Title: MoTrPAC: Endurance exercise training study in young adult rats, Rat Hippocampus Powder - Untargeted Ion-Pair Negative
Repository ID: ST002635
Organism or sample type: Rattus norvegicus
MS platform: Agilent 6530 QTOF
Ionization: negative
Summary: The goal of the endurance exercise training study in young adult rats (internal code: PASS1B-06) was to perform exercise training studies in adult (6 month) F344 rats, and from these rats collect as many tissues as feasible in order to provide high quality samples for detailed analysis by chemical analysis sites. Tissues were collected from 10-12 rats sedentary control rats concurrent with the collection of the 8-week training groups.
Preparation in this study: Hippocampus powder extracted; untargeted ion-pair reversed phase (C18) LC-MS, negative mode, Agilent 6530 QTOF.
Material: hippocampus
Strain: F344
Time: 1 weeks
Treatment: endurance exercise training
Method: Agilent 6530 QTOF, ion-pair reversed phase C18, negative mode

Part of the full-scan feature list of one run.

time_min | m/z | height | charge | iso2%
5.69 | 895.984 | 1.2e3 | - | -
5.69 | 699.039 | 1.2e3 | 1 | -
5.69 | 496.026 | 1.1e3 | - | -
5.69 | 919.973 | 1.0e3 | - | -
5.69 | 813.028 | 9.9e2 | 1 | -
5.70 | 1109.306 | 1.1e3 | - | -
5.72 | 738.201 | 3.0e3 | - | -
5.72 | 422.927 | 2.5e3 | - | -
5.72 | 111.009 | 1.4e3 | - | -
5.74 | 516.008 | 2.1e3 | - | -
5.74 | 462.033 | 1.9e3 | 1 | -
5.74 | 815.043 | 1.4e3 | - | -
5.74 | 668.100 | 1.1e3 | - | -
5.74 | 525.043 | 1.0e3 | - | -
5.75 | 112.988 | 3.3e3 | - | -
5.75 | 645.121 | 2.0e3 | - | -
5.75 | 471.105 | 1.4e3 | - | -
5.75 | 141.017 | 1.3e3 | - | -
5.77 | 1033.989 | 1.0e3 | - | -
5.77 | 691.026 | 9.9e2 | - | -
5.80 | 925.271 | 1.1e3 | - | -
5.82 | 196.029 | 2.6e3 | - | -
5.82 | 1040.040 | 1.7e3 | - | -
5.84 | 367.052 | 2.8e3 | - | -
5.85 | 87.009 | 4.4e3 | - | -
5.85 | 401.058 | 1.6e3 | - | -
5.87 | 522.106 | 2.4e3 | - | -
5.87 | 535.026 | 2.3e3 | - | -
5.87 | 57.036 | 1.7e3 | - | -
5.87 | 540.120 | 1.6e3 | - | -
5.87 | 310.203 | 1.6e3 | - | -
5.87 | 223.045 | 1.3e3 | - | -
5.87 | 983.005 | 9.7e2 | - | -
5.89 | 1023.978 | 4.3e3 | 1 | -
5.89 | 484.130 | 2.3e3 | - | -
5.89 | 1135.335 | 2.2e3 | 1 | -
5.89 | 671.123 | 2.2e3 | - | -
5.89 | 505.134 | 1.9e3 | - | -
5.89 | 330.080 | 1.1e3 | - | -
5.89 | 553.036 | 1.0e3 | - | -
